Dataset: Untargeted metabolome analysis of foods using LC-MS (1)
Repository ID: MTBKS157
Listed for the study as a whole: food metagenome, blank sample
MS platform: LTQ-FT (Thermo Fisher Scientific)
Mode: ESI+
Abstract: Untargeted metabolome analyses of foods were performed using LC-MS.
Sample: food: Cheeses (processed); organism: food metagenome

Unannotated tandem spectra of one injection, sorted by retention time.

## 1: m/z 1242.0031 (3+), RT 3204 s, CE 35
1984.1106   100 / 1977.1350   89 / 1963.9656   76 / 1965.6193   70 / 1940.4539   48 / 1987.4933   34 / 1986.2335   33 / 1866.6780   30 / 1924.7748   27 / 1995.0565   25 / 1980.4865   21 / 1826.4633   15 / 1942.5909   12 / 1951.1771   12 / 1894.0734   11 / 1994.0598   10 / 1893.3313   10 / 1974.4127   10

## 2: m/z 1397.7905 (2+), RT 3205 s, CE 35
1460.9427   100 / 1334.6156   78 / 1151.7639   62 / 1339.1321   60 / 1282.7070   54 / 1881.0682   51 / 1643.7859   50 / 1590.0009   44 / 1700.8396   37 / 1264.8512   34 / 1718.0538   29 / 1094.7952   28 / 1177.6160   27 / 1205.5514   25 / 1077.5100   21 / 1896.7820   21 / 1530.6661   20 / 898.7228   19

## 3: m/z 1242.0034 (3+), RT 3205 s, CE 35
1334.1243   100 / 1996.6642   76 / 1991.4484   65 / 1057.6160   42 / 1635.7091   38 / 1989.2379   36 / 1904.4664   34 / 1914.5836   34 / 1625.2639   19 / 1890.9227   19 / 1988.3221   18 / 1284.7069   15 / 1927.6337   12 / 1334.8201   12 / 1975.9679   12 / 1561.2396   10 / 1032.3337   10 / 1979.7618   10

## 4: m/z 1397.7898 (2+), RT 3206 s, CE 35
1339.5754   100 / 1283.0518   91 / 1460.9619   90 / 1334.6976   79 / 1151.7821   70 / 1461.9954   54 / 1643.7937   44 / 1960.5710   41 / 1177.9497   41 / 1881.1439   37 / 1589.8983   32 / 1264.8811   32 / 1994.4471   29 / 1094.7595   29 / 1152.7825   26 / 1205.5793   26 / 1335.6475   26 / 1591.0645   25

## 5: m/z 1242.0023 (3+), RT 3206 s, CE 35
1927.1740   100 / 1960.9143   83 / 1947.6830   70 / 1991.5052   58 / 1988.8395   53 / 1973.6691   23 / 1963.8313   22 / 1955.2904   18 / 1966.0725   18 / 1995.0847   14 / 1968.2625   14 / 1920.7230   12 / 1998.5765   12 / 1927.8702   11 / 1269.2611   10 / 1131.2983   9 / 1987.3621   8 / 898.6941   8

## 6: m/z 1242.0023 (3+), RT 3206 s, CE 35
1949.8165   100 / 1769.5760   18 / 1975.3077   12 / 1976.1893   6 / 1920.7628   6 / 1927.9420   6 / 1959.4581   5 / 1834.8864   4 / 1937.1550   4 / 1906.3553   3 / 1912.3214   3

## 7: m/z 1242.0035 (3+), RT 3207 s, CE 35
1968.4115   100 / 1934.8724   81 / 1882.0216   21 / 1914.7639   19 / 1969.5524   15 / 1810.9904   14 / 1886.3951   13 / 1919.0450   11 / 1838.1158   11 / 1963.0261   10 / 1903.6024   9 / 1985.2719   9 / 1990.3137   9 / 1948.6791   9 / 1982.8610   8 / 1999.9680   8 / 1922.9031   6 / 1334.4965   5

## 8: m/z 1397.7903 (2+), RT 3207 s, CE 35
1339.6821   100 / 1283.1218   99 / 1460.9723   93 / 1334.5933   80 / 1151.7881   79 / 1461.9690   66 / 1152.8937   48 / 1643.7914   48 / 1882.0890   44 / 1644.8322   42 / 1178.0659   41 / 1590.1683   39 / 1335.6409   37 / 1935.0579   34 / 1881.0201   30 / 1591.1403   29 / 1718.1078   27 / 1995.3578   25

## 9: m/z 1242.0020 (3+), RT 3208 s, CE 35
1971.1085   100 / 1938.6122   60 / 1969.6478   36 / 1958.9231   35 / 1876.6290   22 / 1974.0634   15 / 1935.9504   14 / 1954.8640   13 / 1989.7678   11 / 1982.1526   10 / 1849.8326   9 / 1950.8212   9 / 1900.8689   7 / 1924.6803   6 / 1909.0524   6 / 1902.5383   6 / 1890.5302   6 / 1919.2106   5

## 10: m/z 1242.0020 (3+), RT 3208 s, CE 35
1989.0969   100 / 1935.1331   66 / 1979.2333   56 / 1948.6141   49 / 1994.5660   45 / 1867.7795   30 / 1982.8156   25 / 1938.5524   25 / 1999.4965   22 / 1883.0421   16 / 1928.6155   15 / 1995.5531   14 / 1980.0094   14 / 1956.0887   13 / 1962.0867   12 / 1991.7521   11 / 1954.6243   10 / 1976.7585   10

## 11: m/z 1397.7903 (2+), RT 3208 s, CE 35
1965.5128   100 / 1989.3475   78 / 1461.0121   55 / 1915.6117   47 / 1983.7081   41 / 1339.2206   36 / 1334.7385   31 / 1993.6887   26 / 1282.7791   25 / 1881.1127   24 / 1590.0509   23 / 1933.4114   18 / 1908.2086   18 / 1151.7618   18 / 1974.6057   17 / 1094.7041   17 / 1896.8748   16 / 1205.7158   15

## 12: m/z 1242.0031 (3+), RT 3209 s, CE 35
1964.4027   100 / 1962.8475   50 / 1927.9916   47 / 1933.4792   43 / 1934.9241   37 / 1977.2395   37 / 1994.4191   26 / 1930.8762   14 / 1924.4012   13 / 1929.1990   10 / 1974.5256   8 / 1956.8849   7 / 1990.3411   7 / 1999.9174   5 / 1995.3947   5 / 1966.0939   5 / 1823.5387   5 / 1852.7931   4

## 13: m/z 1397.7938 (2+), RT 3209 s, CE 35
1999.6008   100 / 1460.9574   82 / 1939.4352   69 / 1334.5082   67 / 1339.2327   62 / 1151.7405   61 / 1282.6061   53 / 1881.1228   51 / 1643.7546   37 / 1589.9674   32 / 1965.0138   26 / 1718.2444   24 / 1094.7706   24 / 1700.9081   23 / 1264.8708   23 / 1842.2035   22 / 1530.6130   20 / 898.7810   20

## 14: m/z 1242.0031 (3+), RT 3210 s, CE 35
1999.3217   100 / 1982.1208   57 / 1946.3015   53 / 1940.2440   51 / 1994.6428   28 / 1971.7726   25 / 1932.0925   25 / 1879.9080   21 / 1978.2267   19 / 1972.6136   15 / 1965.5216   10 / 1959.1478   10 / 1927.3182   9 / 1985.8314   8 / 1937.2004   6 / 1951.8367   5 / 1834.8834   5 / 1969.2726   4

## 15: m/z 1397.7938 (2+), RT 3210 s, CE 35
1283.5098   100 / 1340.0674   82 / 1461.9591   76 / 1460.9716   50 / 1335.6797   47 / 1151.7219   42 / 1334.7024   40 / 1152.7389   40 / 1882.1473   30 / 1701.9005   29 / 1995.0431   28 / 1644.8680   28 / 1463.0350   27 / 1590.9890   26 / 1645.8994   22 / 1206.6431   20 / 1265.8505   20 / 1719.1057   20

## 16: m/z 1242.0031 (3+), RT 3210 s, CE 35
1954.7780   100 / 1993.8204   68 / 1998.8177   38 / 1988.9691   34 / 1987.0364   22 / 1972.2277   19 / 1335.1127   18 / 1960.7976   17 / 1057.5986   10 / 1917.1876   8 / 1922.1879   7 / 1949.3494   7 / 1914.0807   7 / 1626.8351   7 / 1334.1021   7 / 1192.9358   7 / 1905.4503   6 / 1995.1173   6

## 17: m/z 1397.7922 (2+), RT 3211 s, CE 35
1971.8313   100 / 1460.9124   84 / 1949.7294   65 / 1334.6725   60 / 1339.3326   45 / 1970.4662   44 / 1999.9231   43 / 1889.0526   40 / 1718.0424   34 / 1589.9718   32 / 1881.1095   32 / 1282.6179   32 / 1177.6353   30 / 1151.7524   28 / 1264.9360   27 / 1643.7701   22 / 1205.7257   22 / 1700.7102   20

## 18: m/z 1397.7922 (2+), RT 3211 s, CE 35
1339.9786   100 / 1283.4319   87 / 1461.9716   78 / 1460.9969   68 / 1335.6140   60 / 1152.7999   56 / 1334.5999   53 / 1151.7920   53 / 1644.7770   46 / 1882.1414   36 / 1591.0328   36 / 1987.4617   36 / 1719.0745   30 / 1897.8561   25 / 1701.8527   24 / 1589.9147   24 / 898.6335   24 / 1178.0674   24

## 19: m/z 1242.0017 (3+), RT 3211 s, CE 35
1334.5659   100 / 1956.6825   35 / 1057.5176   35 / 1335.2646   34 / 1635.8386   21 / 1285.2369   21 / 1058.5447   20 / 1938.3114   18 / 1968.5125   17 / 1626.1688   16 / 1636.9301   16 / 1192.7646   11 / 1138.0154   10 / 1032.6573   10 / 1325.9033   8 / 1943.7086   7 / 1990.1300   7 / 1879.4391   7

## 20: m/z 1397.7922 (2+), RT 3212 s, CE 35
1340.3903   100 / 1283.8086   90 / 1461.9633   62 / 1335.5398   48 / 1463.0116   47 / 1152.8098   43 / 1460.9301   41 / 1151.8472   40 / 1881.6354   38 / 1336.6243   37 / 1644.8136   35 / 1178.5938   32 / 1645.7423   29 / 1591.0443   28 / 1592.0060   23 / 1153.7825   21 / 1883.1871   21 / 1701.8619   20

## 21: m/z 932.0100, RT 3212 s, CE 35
909.6130   100 / 677.8409   34 / 693.2325   34 / 915.1061   30 / 782.8181   28 / 691.5378   24 / 748.1332   23 / 768.1527   15 / 624.1099   10 / 825.8251   8

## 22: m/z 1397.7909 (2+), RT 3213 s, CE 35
1283.3250   100 / 1461.9771   88 / 1339.7531   73 / 1460.9465   67 / 1335.6672   56 / 1334.6152   54 / 1151.8267   53 / 1152.8020   44 / 1591.0168   35 / 1644.8336   35 / 1882.1820   35 / 1340.3790   33 / 1643.8580   33 / 1178.1423   30 / 1701.9111   28 / 1590.0594   26 / 1265.9114   25 / 1719.0121   25

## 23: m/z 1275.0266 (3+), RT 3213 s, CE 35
1962.9598   100 / 1985.4503   96 / 1966.7708   70 / 1973.1643   66 / 1984.7590   51 / 1969.2460   36 / 1983.7885   28 / 1994.6003   27 / 1940.2235   24 / 1934.6481   17 / 1954.3167   17 / 1931.3870   17 / 1950.0939   15 / 1849.2565   14 / 1820.9680   14 / 1976.2083   13 / 1960.2909   13 / 1999.2156   13

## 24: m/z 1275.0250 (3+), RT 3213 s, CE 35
1990.7766   100 / 1941.4476   67 / 1985.3580   66 / 1973.8928   51 / 1925.5583   28 / 1953.7303   27 / 1880.6215   17 / 1894.2181   12 / 1977.2917   11 / 1912.0658   10 / 1980.9039   9 / 1987.2701   9 / 1991.8816   9 / 1978.9602   8 / 1931.0242   7 / 1936.4066   7 / 1997.4979   6 / 1922.1427   5

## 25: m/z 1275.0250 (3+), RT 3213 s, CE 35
1982.0616   100 / 1978.0870   70 / 1920.8656   63 / 1971.5891   44 / 1973.6520   41 / 1993.3217   38 / 1960.9890   34 / 1991.5353   27 / 1897.0328   25 / 1927.5320   24 / 1929.5714   23 / 1989.3866   23 / 1972.9451   21 / 1957.7369   20 / 1908.5883   19 / 1911.0422   13 / 1702.6677   13 / 1994.5419   9

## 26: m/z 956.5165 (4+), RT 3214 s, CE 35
1992.4982   100 / 1991.1029   79 / 1993.5216   60 / 1912.1389   51 / 868.0429   42 / 1884.6080   36 / 1976.8783   32 / 922.9188   29 / 1965.8002   25 / 1976.2633   25 / 1997.1536   22 / 1954.2965   21 / 1930.6149   21 / 919.0654   19 / 1057.5364   18 / 1032.5583   18 / 908.4971   13 / 1996.0697   12

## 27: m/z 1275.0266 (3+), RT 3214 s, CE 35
1972.7555   100 / 1985.6531   54 / 1937.3300   39 / 1974.9586   38 / 1998.9982   21 / 1859.9368   19 / 1840.5057   18 / 1908.5647   17 / 1968.8104   13 / 1959.1288   9 / 1962.4465   8 / 1918.4904   7 / 1977.6692   6 / 1927.7152   5 / 1804.1718   5 / 1800.7776   4 / 1940.0643   4 / 1880.3448   4

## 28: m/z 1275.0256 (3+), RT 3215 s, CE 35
1982.3920   100 / 1993.0243   72 / 1935.3245   72 / 1950.4680   54 / 1958.4984   39 / 1960.8248   38 / 1968.3617   32 / 1972.2874   23 / 1981.3313   19 / 1986.5629   19 / 1909.5494   14 / 1967.3748   13 / 1970.0901   13 / 1710.0350   11 / 1995.0232   11 / 1931.7766   11 / 1983.5217   9 / 1930.1783   9

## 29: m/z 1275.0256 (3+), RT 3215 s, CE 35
1971.2195   100 / 1999.7678   68 / 1889.5208   61 / 1925.7927   58 / 1885.7792   41 / 1924.2421   23 / 1902.2013   21 / 1995.1617   18 / 1918.0333   18 / 1984.9584   17 / 1384.1117   16 / 1959.8920   15 / 1993.9869   15 / 1975.7372   14 / 1999.0461   14 / 1997.8927   12 / 1900.1046   12 / 1935.6542   11

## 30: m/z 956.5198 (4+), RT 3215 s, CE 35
1991.2799   100 / 1933.1161   95 / 1995.8778   75 / 1981.2278   75 / 1993.5424   61 / 1949.7030   46 / 1914.2643   41 / 1996.9669   16 / 1971.8461   10 / 1970.6184   8 / 1988.4039   7 / 1921.0076   7 / 1941.2649   7 / 1967.4412   6 / 1909.1057   6 / 1913.0145   5 / 932.0864   5 / 1918.1891   4

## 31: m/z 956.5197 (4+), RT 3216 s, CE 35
1980.5455   100 / 1952.5284   41 / 1940.0242   35 / 1915.2247   33 / 1942.1609   28 / 1950.5525   26 / 1977.3024   25 / 1940.9459   23 / 1889.1383   22 / 1807.8451   20 / 1983.7106   19 / 1946.8278   18 / 1960.3234   16 / 1971.2423   15 / 1964.3888   15 / 867.9901   12 / 919.2051   12 / 1947.8474   9

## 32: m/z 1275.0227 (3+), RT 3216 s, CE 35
1991.5111   100 / 1949.8972   86 / 1922.4550   78 / 1999.8485   39 / 1960.0533   31 / 1931.8210   28 / 1986.6560   26 / 1996.0187   21 / 1926.2137   21 / 1856.0033   21 / 1965.8821   21 / 1968.1702   18 / 1964.0873   16 / 1990.1364   11 / 1915.3055   10 / 1983.0460   9 / 1934.5968   8 / 1997.4108   8

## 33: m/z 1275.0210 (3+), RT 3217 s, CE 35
1964.0481   100 / 1855.6018   77 / 1989.9739   75 / 1915.3075   74 / 1971.6078   71 / 1988.7463   66 / 1933.3334   43 / 1868.3298   41 / 1949.1788   27 / 1936.4241   24 / 1928.7488   14 / 1938.5178   14 / 1909.2777   14 / 1987.8561   10 / 1930.7926   10 / 1903.3187   9 / 1967.4227   8 / 1992.8253   8

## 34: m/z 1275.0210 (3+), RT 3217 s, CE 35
1919.0782   100 / 1990.3645   86 / 1887.9073   61 / 1995.4908   61 / 1941.4496   41 / 1383.8865   36 / 1057.6313   32 / 1966.4425   31 / 1734.8523   25 / 1964.6584   24 / 1993.9871   23 / 1962.3425   16 / 1915.3025   15 / 1375.1741   14 / 1999.8196   11 / 1982.6305   10 / 1978.9747   9 / 1985.4657   9

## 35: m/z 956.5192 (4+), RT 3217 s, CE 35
1920.8251   100 / 1975.2443   70 / 1993.2191   64 / 1929.4089   57 / 1861.5682   40 / 1982.9542   37 / 1844.8488   33 / 1996.8204   32 / 1938.8168   22 / 1958.1023   20 / 1990.7281   19 / 1964.3654   18 / 1914.0857   17 / 1926.6199   14 / 1957.0634   12 / 1904.0842   12 / 1940.4240   10 / 1950.4963   10

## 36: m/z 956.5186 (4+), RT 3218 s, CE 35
1972.5760   100 / 1989.7874   73 / 868.0280   43 / 922.7567   42 / 1925.4457   41 / 1057.5944   32 / 919.2581   29 / 1979.9342   20 / 1745.4911   19 / 1948.8153   19 / 1918.9135   18 / 1963.4705   15 / 1932.3875   14 / 970.6191   12 / 1032.6538   12 / 914.9467   11 / 1842.5266   11 / 1966.3090   10

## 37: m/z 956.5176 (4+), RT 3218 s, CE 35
1994.7166   100 / 1999.6783   49 / 868.1485   39 / 922.7766   39 / 1946.7267   34 / 919.2077   23 / 1909.4686   17 / 1942.0364   17 / 1949.3624   16 / 1898.8185   15 / 1987.8827   14 / 1916.5853   14 / 1946.0123   14 / 1057.4614   13 / 1116.8369   12 / 1936.0331   12 / 914.6830   12 / 1045.1929   11

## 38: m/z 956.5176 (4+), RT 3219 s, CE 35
919.4686   100 / 867.9936   84 / 922.9880   81 / 868.6171   55 / 1032.6569   53 / 1929.9270   50 / 1057.5538   37 / 1874.7465   27 / 908.6554   25 / 1984.4957   24 / 1383.9716   20 / 1833.1969   19 / 970.5515   18 / 1988.4045   18 / 1033.6851   18 / 1981.1534   18 / 1735.0189   16 / 1914.7706   15

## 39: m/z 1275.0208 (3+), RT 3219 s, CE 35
1384.3428   100 / 1057.5857   47 / 1949.5759   38 / 1734.8728   29 / 1383.6910   29 / 1735.8856   28 / 1933.9906   28 / 1058.5999   24 / 1922.7501   21 / 1675.3457   19 / 1975.7078   17 / 1375.4148   17 / 1666.5942   16 / 1334.6902   15 / 1032.7192   14 / 1981.8362   13 / 1225.7856   13 / 1972.3538   13

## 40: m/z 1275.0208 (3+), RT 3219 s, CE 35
1967.9039   100 / 1911.9840   80 / 1981.8260   53 / 1892.9774   50 / 1966.0105   49 / 1984.3612   48 / 1994.4122   36 / 1998.8440   34 / 1979.4622   34 / 1946.5333   28 / 1991.0319   25 / 1917.5765   24 / 1986.2551   22 / 1968.9349   12 / 1947.9949   10 / 1970.8489   9 / 1941.9866   8 / 1993.6173   7

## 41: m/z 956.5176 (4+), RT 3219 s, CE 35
868.2353   100 / 919.5176   83 / 923.1190   79 / 1032.6265   31 / 1057.6095   30 / 1994.2767   18 / 1947.5198   16 / 1058.6343   16 / 1384.0325   15 / 1033.5927   15 / 908.4655   15 / 915.1594   13 / 1734.8098   11 / 1117.2218   10 / 869.0786   10 / 1969.1760   9 / 1735.8871   9 / 871.5006   8

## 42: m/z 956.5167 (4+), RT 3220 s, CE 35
868.2634   100 / 919.5126   83 / 923.0723   69 / 1057.5073   33 / 1032.5820   29 / 908.5183   20 / 1384.0936   19 / 1973.5560   15 / 869.2047   12 / 1947.6359   12 / 1186.7444   11 / 1982.3596   11 / 1902.3875   11 / 1033.7435   10 / 970.6623   10 / 890.0652   10 / 1058.6328   9 / 647.6325   9

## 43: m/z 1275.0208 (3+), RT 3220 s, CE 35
1384.3931   100 / 1057.5447   63 / 1058.6487   30 / 1735.8307   30 / 1734.8933   24 / 1334.7230   22 / 1186.9596   21 / 1383.5796   18 / 1956.6194   13 / 1925.1678   12 / 1943.9813   12 / 1977.0555   12 / 1156.6046   11 / 1675.8007   11 / 1666.2657   10 / 1949.2893   10 / 1675.1440   9 / 1032.4813   9

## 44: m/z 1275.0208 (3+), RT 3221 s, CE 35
1993.1288   100 / 1981.4436   24 / 1998.7834   19 / 1998.0592   14 / 1902.6036   10 / 1972.7946   8 / 1939.6686   5 / 1926.9598   4

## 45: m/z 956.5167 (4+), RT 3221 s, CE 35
919.4527   100 / 923.0717   91 / 867.9616   83 / 868.6130   74 / 1032.6073   52 / 1057.6226   46 / 1912.0193   24 / 1384.0077   23 / 1913.6511   21 / 1972.2150   21 / 1058.6721   20 / 1033.6001   19 / 1117.1655   18 / 1960.0447   17 / 890.1169   17 / 1969.3591   17 / 908.4401   16 / 1735.8497   15

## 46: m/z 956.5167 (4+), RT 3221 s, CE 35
1999.3704   100 / 1958.1853   56 / 1975.9739   25 / 1791.9432   14 / 1845.3339   10 / 1980.7225   9 / 1898.1697   9 / 1935.5145   9 / 1954.5647   8 / 1995.0931   7 / 1993.2853   6 / 1845.9784   6 / 1976.9872   6 / 1964.8041   4 / 1943.5569   4 / 1936.4469   4 / 1990.8118   4 / 1969.0964   3

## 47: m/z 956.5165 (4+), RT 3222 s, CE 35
1923.7020   100 / 868.1080   62 / 1997.3717   60 / 919.4426   50 / 923.0432   40 / 1956.5457   32 / 1057.6833   25 / 1948.2235   25 / 1966.8644   24 / 1986.0995   21 / 1868.0927   21 / 1032.6876   20 / 1998.2299   19 / 1981.4625   18 / 1941.3820   17 / 1384.0037   13 / 1990.9763   11 / 1952.6267   11

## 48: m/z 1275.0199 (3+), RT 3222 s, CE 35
1384.3849   100 / 1972.7740   98 / 1057.6132   55 / 1936.3727   31 / 1735.8622   27 / 1734.9188   26 / 1675.5278   23 / 1892.4352   22 / 1032.6576   20 / 1058.5968   19 / 1225.8191   18 / 1971.6342   17 / 1991.0311   16 / 1374.9290   15 / 1983.5726   13 / 1999.7297   13 / 1334.5764   12 / 1383.4883   11

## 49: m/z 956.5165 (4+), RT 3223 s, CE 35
1997.4182   100 / 919.5316   62 / 868.2335   55 / 923.1688   32 / 1967.8512   28 / 1032.5764   19 / 1057.6318   15 / 1990.7712   15 / 1977.5286   13 / 1384.1318   11 / 1058.5652   10 / 1994.3292   9 / 1996.6427   9 / 1033.7076   8 / 1734.8041   8 / 1735.8019   8 / 908.6295   7 / 1974.9489   7

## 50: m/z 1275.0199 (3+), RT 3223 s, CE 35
1930.8000   100 / 1908.7799   78 / 1971.0930   65 / 1948.9056   61 / 1913.0863   45 / 1949.8082   29 / 1968.5841   29 / 1934.1663   29 / 1989.7916   28 / 1959.2330   26 / 1973.2150   21 / 1981.2836   20 / 1820.4135   19 / 1905.2247   18 / 1794.6707   16 / 1992.4236   16 / 1972.4293   16 / 1998.0836   15

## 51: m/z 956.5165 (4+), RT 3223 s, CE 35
1954.2218   100 / 1955.3596   86 / 1857.6764   36 / 1858.7556   36 / 1923.4070   30 / 1937.7888   18 / 1977.6049   16 / 1933.2140   11 / 1982.4515   9 / 1989.2059   7 / 1978.5846   7 / 1905.8090   7 / 1996.8396   6 / 1877.4958   5 / 1837.3197   5 / 1995.8527   5 / 1998.4900   5 / 1966.9783   4

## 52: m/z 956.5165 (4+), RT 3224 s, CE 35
1991.1849   100 / 1955.8346   23 / 1982.5717   18 / 1999.9508   15 / 1967.6263   12 / 1976.2084   12 / 1902.3969   12 / 1951.3903   11 / 1999.2604   10 / 1996.2489   8 / 1943.7073   8 / 1986.6453   8 / 1972.9324   6 / 1973.6324   6 / 1881.8596   6 / 1864.0403   5 / 1984.0216   5 / 1991.9851   5

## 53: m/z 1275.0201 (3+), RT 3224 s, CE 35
1995.3151   100 / 1384.4288   77 / 1057.5742   44 / 1891.9866   40 / 1385.1897   39 / 1942.8351   35 / 1735.7366   32 / 1226.1748   31 / 1889.4996   30 / 1375.8809   28 / 1999.8523   26 / 1058.5085   25 / 1932.2286   25 / 1676.1708   24 / 1952.0226   22 / 1971.4172   22 / 1667.0529   21 / 1957.6125   20

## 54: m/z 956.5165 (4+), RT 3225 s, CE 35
919.6889   100 / 868.6594   83 / 923.3119   70 / 867.9875   27 / 1057.5115   26 / 1032.5620   23 / 1033.6339   23 / 1968.8671   17 / 908.5104   17 / 1058.6027   17 / 1384.6367   15 / 1117.4677   11 / 909.6207   10 / 915.5312   9 / 1937.0795   9 / 869.6218   9 / 1734.9154   8 / 1187.2174   8

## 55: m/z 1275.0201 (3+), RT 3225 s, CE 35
1989.9929   100 / 1974.8459   44 / 1932.4689   6 / 1976.8685   5 / 1870.5969   5 / 1993.4161   4 / 1871.9392   4 / 1970.6837   3

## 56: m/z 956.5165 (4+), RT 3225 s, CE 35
919.9518   100 / 868.3079   46 / 923.6827   44 / 868.9875   37 / 1032.6750   19 / 1033.6715   19 / 1058.5026   17 / 1057.5374   16 / 922.9745   15 / 1960.7419   14 / 915.5726   13 / 908.5064   11 / 869.6065   11 / 1059.6292   10 / 971.3364   10 / 890.4815   10 / 1384.3595   9 / 1735.9021   9

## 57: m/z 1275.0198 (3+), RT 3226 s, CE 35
1384.2322   100 / 1057.6062   43 / 1735.8727   28 / 1385.0291   28 / 1058.5699   28 / 1984.5276   27 / 1734.9025   26 / 1675.5654   16 / 1979.0724   15 / 868.2556   14 / 1931.8378   13 / 1375.3821   13 / 1225.9849   13 / 1953.6420   12 / 1032.6617   12 / 1334.5186   12 / 1187.2644   11 / 1985.5901   11

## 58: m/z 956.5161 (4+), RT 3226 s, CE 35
919.6412   100 / 868.3062   90 / 923.4236   81 / 1953.7689   63 / 1032.6387   35 / 1958.9508   33 / 1057.6641   26 / 869.1347   26 / 1058.5881   23 / 1875.2362   20 / 1995.4724   18 / 1033.6853   18 / 908.5157   16 / 1979.9583   15 / 1384.1141   14 / 1735.8162   14 / 1734.7758   10 / 1226.0234   10

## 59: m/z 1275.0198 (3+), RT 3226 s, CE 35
1987.3002   100 / 1947.7426   63 / 1988.8732   62 / 1892.2747   46 / 1978.3328   39 / 1981.2131   33 / 1966.3593   32 / 1385.4962   22 / 1384.3099   15 / 1676.4088   14 / 1927.1400   14 / 1987.9523   14 / 1975.1144   14 / 1992.2067   14 / 1917.9880   12 / 1058.6948   12 / 1895.9670   12 / 1817.4318   11

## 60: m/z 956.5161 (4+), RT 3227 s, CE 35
919.8855   100 / 868.4196   80 / 1991.0917   47 / 923.7479   46 / 869.1907   40 / 1057.5625   28 / 922.9657   25 / 1033.6439   25 / 1058.5256   21 / 1032.6385   21 / 1966.5028   15 / 1735.7986   13 / 890.3608   13 / 1117.6122   12 / 1384.4316   11 / 1034.6743   11 / 917.4791   11 / 909.5765   10
